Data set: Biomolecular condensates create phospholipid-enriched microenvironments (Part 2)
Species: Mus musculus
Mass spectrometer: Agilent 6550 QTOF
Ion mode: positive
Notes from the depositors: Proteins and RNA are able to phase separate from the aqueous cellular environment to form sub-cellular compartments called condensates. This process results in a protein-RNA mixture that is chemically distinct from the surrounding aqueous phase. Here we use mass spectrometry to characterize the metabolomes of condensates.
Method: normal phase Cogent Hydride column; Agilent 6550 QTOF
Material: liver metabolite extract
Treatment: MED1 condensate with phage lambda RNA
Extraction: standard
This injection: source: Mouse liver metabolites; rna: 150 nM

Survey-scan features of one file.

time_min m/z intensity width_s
12.11 138.1 1.6e5 10
12.24 191.1 2.5e5 8
12.26 143.1 7.1e4 15
12.57 177.1 1.6e6 9
12.57 365.2 1.1e5 112
12.59 173.1 1.1e5 68
12.61 246.2 2.5e5 14
12.68 247.2 1.2e5 19
12.69 205.1 2.0e5 8
12.77 186.1 1.4e5 12
12.81 331.1 7.9e4 167
12.89 248.1 8.3e4 7
13.14 232.2 2.9e6 10
13.14 129.1 1.0e6 16
13.15 276.2 6.4e4 10
13.45 489.1 6.5e4 10
13.68 224.1 5.5e5 23
13.73 306.2 1.3e5 9
13.78 261.1 3.8e5 8
13.78 262.1 9.2e4 9
13.82 218.1 6.2e5 11
13.85 194.1 4.9e4 18
13.88 276.1 1.8e5 9
13.88 290.2 7.0e4 9
13.95 100.1 3.8e4 10
13.96 118.1 4.8e5 15
13.96 276.2 5.1e4 11
14.13 262.2 4.4e4 10
14.21 249.1 4.2e4 278
14.31 248.2 7.3e5 11
14.33 371.1 1.4e5 235
14.36 189.1 4.9e5 219
14.38 187.1 1.8e5 226
14.51 204.1 5.4e6 11
14.68 141.1 1.4e5 16
14.68 131.1 6.3e4 103
14.69 292.1 4.7e5 363
14.73 190.1 4.4e4 217
14.86 247.1 1.2e5 302
15.16 162.1 7.1e6 12
15.27 147.1 7.5e4 16
15.34 258.1 3.6e6 10
15.34 336.1 4.2e5 12
15.34 362.1 9.6e4 12
15.87 309.1 1.3e5 301
16.16 308.1 7.0e5 316
16.64 307.1 6.0e6 311
16.88 235.1 4.7e5 279
17.32 294.1 3.4e6 328
17.45 296.1 5.8e4 326
17.54 293.1 2.2e7 400
17.55 295.1 5.4e5 332
17.55 160.1 2.9e5 332
17.70 930.2 5.0e4 57
17.72 132.1 1.1e5 336
17.74 638.1 6.0e4 55
17.80 346.0 2.8e5 47
18.22 146.1 8.8e4 17
18.36 133.1 9.4e4 24
18.43 147.1 1.3e5 26
18.56 309.1 8.1e4 21
19.23 367.1 1.8e5 174
19.31 337.1 8.5e4 60
19.32 105.0 5.1e4 46
19.34 160.1 5.0e5 20
19.34 314.1 2.7e5 96
19.47 329.1 1.5e6 104
19.56 316.1 9.4e5 134
19.69 184.1 1.4e5 17
19.70 317.1 1.8e5 132
19.77 315.1 9.5e6 132
20.98 160.1 1.4e5 177
21.11 293.1 1.2e7 148
21.16 132.1 5.5e4 174
21.18 295.1 2.4e5 167
21.46 317.1 5.4e4 9
21.56 309.1 8.8e4 104
21.57 307.1 4.1e6 176
22.04 352.2 2.6e5 179
22.09 351.2 1.8e6 175
22.24 353.2 4.4e4 177
22.27 59.1 3.0e5 425
22.90 295.1 6.8e4 5
22.95 318.9 4.5e4 238
23.23 307.1 6.1e6 25
23.23 313.0 5.8e4 187
23.25 513.9 3.8e4 236
23.46 314.0 2.4e5 188
23.46 328.0 7.3e4 165
23.68 365.2 5.2e5 277
23.74 350.2 5.6e4 207
23.79 294.1 4.4e5 5
23.99 294.1 4.5e5 10
23.99 235.1 3.0e5 120
24.02 358.0 4.7e4 221
24.04 236.0 5.0e4 165
24.07 292.1 1.0e6 158
24.07 309.1 1.8e5 179
24.14 307.1 8.4e6 162
24.19 330.1 4.0e4 15
24.20 174.1 5.1e4 177
24.52 293.1 8.4e6 39
24.75 235.1 2.1e5 7
25.02 295.1 2.1e5 128
25.26 293.1 1.1e7 105
25.74 317.1 4.1e4 54
25.86 315.1 2.2e6 44
25.86 329.1 4.6e5 196
25.91 317.1 4.5e4 10
25.96 314.1 9.0e4 204
26.01 315.1 2.3e6 11
26.01 317.1 5.0e4 6
26.06 317.1 4.7e4 6
26.16 315.1 2.3e6 24
26.30 317.1 4.4e4 5
26.47 171.1 5.9e4 96
26.59 170.1 2.0e6 10
26.59 111.1 1.1e5 8
26.59 198.2 4.8e4 7
26.60 208.1 2.7e5 4
26.60 184.1 6.8e4 5
26.60 156.1 6.0e4 5
26.60 147.1 5.2e4 7
26.62 104.1 2.5e6 5
26.62 136.9 6.3e5 4
26.62 332.9 4.3e5 4
26.62 234.9 4.2e5 4
26.62 134.1 2.6e5 4
26.62 39.0 2.2e5 5
26.62 369.0 1.5e5 12
26.62 528.8 1.2e5 4
26.62 626.8 9.9e4 4
26.62 430.9 7.9e4 4
26.62 407.0 7.6e4 8
26.62 178.1 6.8e4 4
26.62 102.1 6.8e4 3
26.62 530.8 5.3e4 4
26.62 265.1 5.2e4 5
26.62 444.9 4.4e4 5
26.64 115.1 5.7e4 5
26.64 176.1 3.9e4 80
26.65 148.1 7.5e4 11
26.65 157.2 6.7e4 4
26.67 184.1 4.4e4 8
26.70 171.1 8.2e4 5
26.73 117.1 5.6e4 7
26.73 176.1 3.9e4 14
26.75 59.1 2.9e5 13
26.79 365.2 2.6e5 8
26.80 351.2 4.6e5 12
26.82 330.1 1.1e5 23
26.82 661.1 6.8e4 32
26.83 345.1 5.3e5 33
26.85 331.1 1.9e6 35
27.05 645.1 4.5e4 84
27.10 330.1 6.3e4 90
27.26 59.1 6.7e4 13
